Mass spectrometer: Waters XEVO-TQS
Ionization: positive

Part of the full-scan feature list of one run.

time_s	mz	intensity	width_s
11	142.583	3.8e6	20
13	222.052	3.8e6	45
13	128.430	3.6e6	10
13	84.946	2.7e6	12
13	221.091	2.7e6	20
15	158.977	3.7e6	55
15	129.647	3.2e6	10
15	170.759	3.1e6	59
15	162.178	2.7e6	16
17	221.219	3.1e6	16
17	198.807	2.8e6	10
19	222.244	5.4e6	14
19	221.988	5.1e6	10
19	221.924	4.9e6	31
19	222.372	3.8e6	20
19	121.578	3.7e6	14
19	222.500	2.7e6	8
19	221.732	2.7e6	12
19	112.932	2.5e6	20
21	294.536	3.0e6	14
21	198.999	2.6e6	18
23	126.957	2.3e6	16
25	87.764	4.3e6	53
25	218.786	3.8e6	8
25	127.982	2.3e6	12
25	117.415	1.9e6	14
28	177.803	3.2e6	14
28	184.911	2.7e6	12
28	280.834	2.3e6	18
28	127.149	2.0e6	16
30	219.426	2.9e6	35
30	292.680	2.8e6	20
30	127.854	2.8e6	37
30	128.302	2.5e6	20
30	159.169	2.4e6	20
32	158.016	2.7e6	37
32	196.822	2.7e6	29
34	174.281	3.2e6	37
34	199.255	3.1e6	41
34	113.125	2.6e6	10
